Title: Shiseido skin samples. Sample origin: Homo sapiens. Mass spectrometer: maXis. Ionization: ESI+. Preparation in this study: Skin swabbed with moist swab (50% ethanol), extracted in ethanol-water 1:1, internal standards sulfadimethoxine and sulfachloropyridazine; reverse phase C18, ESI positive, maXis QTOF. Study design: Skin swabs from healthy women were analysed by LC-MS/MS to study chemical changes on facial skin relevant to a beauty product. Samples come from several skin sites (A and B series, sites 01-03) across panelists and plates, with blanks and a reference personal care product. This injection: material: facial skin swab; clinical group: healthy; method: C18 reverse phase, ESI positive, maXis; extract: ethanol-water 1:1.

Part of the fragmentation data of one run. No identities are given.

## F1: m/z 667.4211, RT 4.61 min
MZ	89.0606	103.0766	133.0891	137.0703	162.0364	240.2301	249.1649	292.3659	313.0524	322.1796	353.6551	376.9431	405.4491	408.9986	441.8139	465.2670	505.8069	520.1483	529.8716	546.7630	552.0193	559.4005	562.2838	576.1237	592.7377	605.7620	608.3319	644.7637	665.4425	667.4187
I	45	34	37	38	33	29	22	8	8	22	5	29	37	19	15	53	32	8	36	25	8	29	28	34	16	34	9	26	41	100

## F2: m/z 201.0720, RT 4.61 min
MZ	101.9524	117.9536	140.1142	172.1092	188.1200	201.0721
I	11	8	7	9	12	100

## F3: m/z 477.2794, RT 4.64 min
MZ	89.0627	103.0735	103.0995	104.0761	117.0917	133.0838	147.1019	177.0883	177.1164	196.0977	204.0998	217.1517	235.1515	240.9257	245.0136	268.1521	310.8292	319.1751	340.9019	344.2914	357.2233	357.8631	370.8359	397.9307	399.7827	399.8560	424.9779	428.5016	436.2679	436.8030	440.6814	474.2891	474.7921	475.1355	475.3015	477.2852
I	9	13	12	9	11	10	20	7	6	9	8	8	11	7	8	11	11	11	7	13	8	7	11	7	12	8	9	8	6	12	10	8	11	7	10	100

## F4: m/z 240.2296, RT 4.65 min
MZ	109.0991	133.0887	192.9830	195.1200	198.2185	202.9543	240.2297
I	27	24	19	36	20	40	100

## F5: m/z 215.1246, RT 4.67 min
MZ	105.0545	123.0628	157.0860	180.9534	197.1571
I	100	23	14	11	9

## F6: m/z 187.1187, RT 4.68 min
MZ	85.9620	110.0691	169.0895	170.9572	187.1199
I	14	6	9	13	100

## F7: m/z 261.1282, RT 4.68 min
MZ	197.0261	207.9860	232.9266	242.1313	245.0739	251.9246	256.9254	261.1299
I	4	3	5	6	5	2	5	100

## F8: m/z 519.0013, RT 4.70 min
MZ	89.0630	103.0767	117.0871	134.0890	141.0184	147.1030	149.1132	166.0708	204.1709	210.1089	211.0639	229.9399	256.9592	266.9551	329.0020	340.9218	342.9183	348.9814	350.8518	391.8546	392.7512	398.4388	399.2706	433.9884	436.2545	451.4967	452.8452	461.3499	498.4914	507.4927	507.7099	509.5267	511.5305	516.3906	516.4975	516.5286
I	18	16	26	15	15	19	16	16	15	16	13	22	19	14	14	21	14	14	15	17	15	13	13	18	20	13	16	14	47	100	16	19	15	15	31	24

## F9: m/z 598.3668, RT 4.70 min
MZ	89.0592	102.0655	103.0745	117.0905	129.0906	133.0858	134.0841	147.1034	161.1256	183.0362	191.1271	205.1449	206.9902	209.1375	231.9861	235.1562	275.1628	304.8595	305.1759	313.1288	341.8562	375.1866	383.9709	397.8399	451.8420	490.7293	492.3306	498.9308	502.1084	522.3506	550.8015	562.5056	563.5703	563.9703	568.8049	596.8253
I	23	28	100	53	49	31	20	39	34	28	29	26	19	23	21	20	26	20	29	19	26	23	20	19	23	18	19	21	23	19	21	34	25	20	20	19

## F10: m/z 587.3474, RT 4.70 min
MZ	117.0914	133.0867	134.0977	145.1162	147.1012	158.0772	171.1005	238.1563	273.1857	276.0376	289.1172	291.9716	296.8998	303.1118	327.2002	365.2167	368.8883	377.4659	379.8293	442.2771	452.2646	483.4894	497.0202	499.2393	518.2883	528.0052	536.3624	556.3523	570.8109	571.5530	580.3232	584.8580	585.3372	585.4702	585.7828	587.3475
I	15	11	8	5	13	7	6	10	5	7	7	8	5	7	8	5	5	5	7	5	6	5	6	6	7	5	5	5	8	5	6	8	15	7	5	100

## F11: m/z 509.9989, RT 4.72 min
MZ	117.0881	131.0892	131.1054	147.0991	148.1056	179.1208	191.1272	195.1217	207.1178	217.1332	227.1253	229.9230	277.1463	291.9362	317.1084	320.8773	342.9294	350.8582	368.9915	379.8651	432.4118	432.8523	433.9200	434.2580	451.2510	469.3311	480.4783	481.3010	486.0325	498.4925	498.5710	503.3287	505.9594	507.5007	507.5972	508.0045
I	8	11	10	8	9	8	10	10	9	8	7	12	10	7	8	10	8	8	10	14	8	7	9	10	8	10	15	7	8	67	9	9	8	100	8	45

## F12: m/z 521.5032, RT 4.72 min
MZ	117.0825	133.0819	134.9479	147.0983	183.9513	228.1023	238.9351	246.9275	247.9353	301.3692	302.8281	328.8748	363.8582	381.1763	392.8300	395.4856	395.9826	398.8071	417.8584	432.1835	442.4918	463.0015	472.2574	480.4807	498.4851	505.4822	507.4958	507.9927	508.5057	510.1287	511.0083	516.4940	517.0012	517.0436	519.3263	519.5084
I	15	27	12	20	12	17	13	15	13	14	19	14	25	15	14	15	15	17	31	16	38	21	13	17	17	15	100	25	19	13	17	12	14	13	22	16

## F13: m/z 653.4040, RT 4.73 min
MZ	103.0720	129.1497	133.0872	147.0983	161.1149	178.1153	199.0970	268.1603	283.9201	315.1768	327.3148	341.2126	371.2266	378.2156	406.8016	433.2380	473.2993	474.2938	476.3666	494.7547	504.7976	534.4474	536.7924	539.2912	545.2727	565.3084	579.7504	593.3555	594.8936	597.3351	638.8552	650.3753	650.9094	651.3763	651.4329	653.3950
I	9	13	22	23	9	9	8	13	13	9	13	9	7	10	7	8	7	9	8	7	9	9	7	7	9	9	15	11	8	8	10	11	15	11	7	100

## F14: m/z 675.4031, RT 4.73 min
MZ	103.0729	117.0933	133.0848	147.0984	177.1089	221.1720	232.1178	235.1494	249.1866	287.1420	290.2676	354.8546	368.1227	376.8190	411.2772	427.2710	465.2538	466.1501	499.2204	519.3036	549.2552	549.3007	551.3559	562.9737	563.3385	596.2201	601.3835	601.4224	602.3979	614.8903	621.7009	654.7684	655.3988	672.9132	673.4280	675.3978
I	19	19	13	15	9	13	21	12	8	11	19	14	18	13	14	11	12	14	17	9	11	9	11	9	8	16	14	15	12	15	8	13	12	51	11	100

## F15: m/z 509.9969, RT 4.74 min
MZ	89.0588	90.0656	103.0754	131.0561	133.0870	161.1134	172.0083	177.1106	191.0607	191.1309	199.0898	219.1799	250.9115	285.8308	293.1898	319.8570	359.2459	367.2300	395.2549	402.8090	406.0281	420.7665	421.2346	433.0037	433.2895	451.4865	490.4751	494.8006	498.2247	498.4943	498.9705	499.4946	500.5173	506.8054	507.4908	508.2758
I	30	34	41	38	45	23	29	46	24	24	26	29	26	31	23	35	31	28	30	26	26	25	26	23	23	41	34	26	35	33	24	24	30	28	100	31

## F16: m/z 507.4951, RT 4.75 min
MZ	89.0564	103.0739	117.0892	133.0862	167.0745	222.1496	265.1956	279.1690	300.9224	311.2171	314.9486	323.8478	337.9488	377.2146	385.4765	385.7957	390.2103	399.2483	399.8390	409.1464	429.2749	447.8521	453.2836	453.9495	455.9606	460.5262	470.8169	472.7948	473.8494	475.8210	482.3258	485.2710	498.4913	499.0035	505.3324	507.4990
I	21	83	85	56	25	27	26	24	22	21	25	22	25	21	24	21	22	31	40	18	19	24	22	31	36	27	19	21	26	21	24	29	64	41	20	100

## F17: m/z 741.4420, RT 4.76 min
MZ	241.1230	253.1469	258.9928	363.1732	408.8217	409.8302	434.1736	436.8134	444.8305	507.2755	541.8184	592.7836	610.6748	615.2354	615.4720	621.3820	625.3724	638.4649	648.3922	671.7482	676.8938	680.8766	686.0936	699.4685	701.5300	706.2608	707.1235	710.1946	719.7905	724.9562	732.0007	738.7847	738.9498	739.4692	741.4481
I	12	20	15	12	12	6	16	12	23	8	26	17	17	22	16	19	12	21	21	11	13	16	26	16	25	24	14	17	9	16	16	11	17	62	100

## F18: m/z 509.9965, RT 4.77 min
MZ	89.0645	103.0756	133.0719	145.0498	174.0887	177.1143	200.1133	236.1598	256.9597	263.9044	266.0631	283.1790	341.3714	344.2256	379.7637	395.4788	406.9766	413.9391	431.7399	444.7912	454.7893	455.0679	459.4753	466.8013	476.2996	477.7964	479.8255	489.3336	494.9850	498.4610	498.4788	498.5923	499.0015	499.1161	502.0705	507.4931
I	29	53	14	17	21	22	20	18	28	14	12	18	19	17	14	18	23	17	20	27	14	17	16	12	23	14	14	21	14	25	29	19	13	29	15	100

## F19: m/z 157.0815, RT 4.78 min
MZ	102.9695	120.9786	124.9753	157.0824
I	12	4	9	100

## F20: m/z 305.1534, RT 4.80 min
MZ	136.0097	203.1781	218.1025	245.0767	250.8202	266.1324	272.8952	285.1841	286.1875	293.1411	293.9491	303.1785	305.1559
I	18	10	16	15	11	12	9	14	14	14	20	10	100

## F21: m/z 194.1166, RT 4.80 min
MZ	138.9360	158.9691	174.9733	175.0934	176.9804	177.9759	194.1134
I	11	8	8	10	100	12	61

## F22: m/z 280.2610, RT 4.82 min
MZ	133.0896	179.1768	206.8855	250.2551	251.0791	252.9495	260.9337	262.2565	278.2430	280.2639
I	18	14	13	13	21	14	14	20	15	100

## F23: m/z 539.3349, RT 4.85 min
MZ	103.0755	117.0908	147.1018	148.1115	160.1060	161.1228	175.0738	177.1058	191.1239	195.1215	196.0819	199.0845	205.1429	209.1413	221.1399	223.1488	231.1543	235.1550	249.1763	257.1259	271.1356	285.1823	335.1962	336.2438	355.2224	377.8586	430.2712	433.2542	437.8481	451.8082	496.9741	510.8077	530.8361	537.2807	537.7939	539.3302
I	100	57	40	15	14	14	13	38	16	18	22	20	26	18	17	14	16	19	15	13	16	13	15	18	14	19	15	13	16	17	17	16	18	15	13	14

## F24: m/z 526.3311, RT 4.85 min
MZ	89.0606	103.0722	103.0905	117.0853	133.0888	147.1008	161.1221	215.9184	241.1301	275.1530	280.9277	290.8908	310.2230	351.1739	355.2842	366.8703	385.2574	389.3632	409.3651	418.7771	428.9591	429.4747	462.2975	489.3029	502.4866	510.8458	521.0270	524.3632
I	60	68	47	68	36	100	47	28	28	26	30	27	36	27	32	33	32	45	35	30	31	46	39	31	38	34	37	34

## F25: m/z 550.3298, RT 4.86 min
MZ	103.0751	117.0884	117.1051	131.1056	135.0873	147.1007	158.0891	177.1107	180.1051	203.0564	224.1583	235.1583	293.9078	321.9319	334.0180	339.9265	341.7098	344.1052	359.8725	364.1769	370.3746	387.2670	407.2222	407.7842	417.2510	430.8530	463.2577	473.8978	487.2945	498.4378	526.9933	547.8511	548.3243	548.6696	550.3322
I	20	8	7	5	5	10	6	13	5	4	5	5	6	6	5	5	6	5	5	5	6	6	5	5	7	7	4	4	5	7	8	9	19	6	100

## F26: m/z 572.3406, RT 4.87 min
MZ	103.0749	117.0910	130.9967	133.0854	147.1026	148.1029	191.0613	205.1449	235.1550	236.1710	310.9091	326.1833	341.2151	344.2708	368.8745	374.2690	449.2689	456.8849	457.3103	459.7680	487.3288	492.3176	493.0240	508.8228	513.9882	514.2247	523.4728	524.3249	543.8185	551.3657	553.2358	565.3318	569.3220	569.8436	570.3700	572.3434
I	14	19	6	25	18	5	5	6	6	7	8	7	8	8	8	6	7	7	6	7	7	6	6	6	6	6	8	8	7	6	7	7	12	34	18	100

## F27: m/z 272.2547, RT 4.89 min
MZ	104.0661	106.0834	118.9967	183.1747	189.0771	206.1123	212.9729	224.2500	228.9122	230.9901	236.2253	236.2537	254.2493	255.2515	260.9959
I	6	7	6	7	5	5	6	4	4	10	5	6	100	47	6

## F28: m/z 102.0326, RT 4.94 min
MZ	79.0280	81.5200	82.0046	84.9591	88.7530	90.5281	99.5282
I	27	32	31	100	9	54	57

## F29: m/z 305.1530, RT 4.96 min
MZ	90.9760	156.0521	241.1928	277.0613	286.2680	286.2878	305.1557
I	10	14	2	15	10	12	100

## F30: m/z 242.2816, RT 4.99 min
MZ	149.0891	193.1173	193.9520	202.9426	221.9199	225.1478	230.9283	242.2819
I	2	8	10	10	9	8	11	100

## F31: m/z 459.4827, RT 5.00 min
MZ	123.0061	133.1018	162.0895	230.2462	231.2508	233.1916	279.9648	315.8271	330.8790	331.2234	340.9037	363.3449	381.2910	381.8513	405.8345	408.2282	412.8273	413.8725	416.3574	425.3395	440.8079	448.4875	451.3297	459.4862
I	4	4	5	100	10	5	5	4	5	7	5	5	4	8	6	5	4	4	4	7	4	5	5	34

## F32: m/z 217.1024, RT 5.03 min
MZ	141.0491	192.9829	193.0665	217.1049
I	7	12	2	100

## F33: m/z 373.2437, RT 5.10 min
MZ	185.1352	190.9857	209.9272	217.1883	218.1621	231.0607	232.9934	247.1510	254.2417	273.1621	297.1190	313.1701	313.2156	314.2188	352.6827	353.2407	356.8941	361.1756	361.2975	362.2437	363.1479	373.2478
I	14	19	20	14	18	19	19	5	27	11	9	15	100	67	7	20	23	21	23	4	12	40

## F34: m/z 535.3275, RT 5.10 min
MZ	103.0721	103.0962	147.1069	148.1064	151.1152	161.1140	171.1342	175.1290	243.1130	250.1608	283.1725	319.8742	326.6884	343.2046	344.8297	352.3877	372.3335	391.9563	409.8636	416.3290	416.8057	418.4596	431.2614	450.7607	451.3636	453.7679	461.2745	467.8527	498.8119	506.8495	519.3323	530.0391	532.8438	533.3014	533.3649	535.3248
I	12	12	17	15	13	17	12	16	14	13	13	23	22	10	20	13	16	11	21	12	16	23	11	11	13	14	12	24	15	10	12	17	13	17	15	100

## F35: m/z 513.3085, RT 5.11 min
MZ	103.0730	133.0837	191.1349	202.1151	219.0742	238.0258	240.9139	250.9987	254.1326	267.8986	319.9837	342.0367	342.8150	364.7347	380.3437	386.7320	387.2415	395.4843	396.8524	399.1880	409.7977	417.1366	421.2438	421.8045	434.7659	465.3318	466.9811	471.2953	498.4900	499.0054	503.3715	507.6519	508.0049	508.4988	509.4904	513.3143
I	17	17	17	16	16	13	14	16	14	17	16	15	16	19	17	17	14	16	16	14	15	24	13	13	23	17	15	13	29	14	20	15	24	33	24	100

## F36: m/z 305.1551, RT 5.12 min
MZ	107.0732	109.0998	119.0806	201.1812	209.0611	211.0725	229.1976	232.1087	248.9338	255.8748	267.8682	268.9579	285.1851	305.1583
I	4	5	2	2	7	11	5	7	4	6	5	5	4	100

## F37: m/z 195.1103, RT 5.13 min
MZ	125.0446	140.9606	153.0908	156.0857	170.9859	174.0938	176.9812	178.1145	179.0998	181.0079	183.1250
I	38	21	29	41	39	36	100	8	21	12	8

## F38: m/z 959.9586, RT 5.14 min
MZ	235.1121	277.0378	311.9467	403.0325	471.7601	545.9745	564.0046	630.2164	630.4108	679.4561	679.7106	687.0979	708.9125	751.1527	751.3291	764.6325	780.9836	781.1284	784.5784	789.4942	808.6271	850.7813	853.6150	869.5127	902.2272	917.1158	923.3545	945.1685	947.6765	948.8219	951.2841	951.4670	952.1954	955.0229	956.9164	959.9674
I	2	1	6	8	11	5	6	5	2	2	11	11	10	10	8	4	9	6	5	7	4	7	7	7	3	6	1	4	1	3	2	8	11	10	4	100

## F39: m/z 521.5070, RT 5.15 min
MZ	117.0933	147.1057	177.1164	237.1415	250.9137	292.1282	294.9203	320.9249	328.8947	345.2796	358.8719	377.8650	390.7908	398.8623	404.7736	412.1121	427.3868	433.9531	442.8581	451.4897	451.9156	459.8138	472.1885	472.8766	474.9333	487.4317	498.4901	498.9934	499.9836	507.4961	507.6107	508.4813	508.5314	516.4857	517.0029	519.2946
I	28	22	22	24	17	15	24	25	16	18	24	19	19	28	25	19	16	18	22	36	17	22	28	17	17	16	38	18	20	100	18	26	28	31	16	17

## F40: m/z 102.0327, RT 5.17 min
MZ	84.9622	88.0230	99.0277	99.5318
I	7	100	33	43
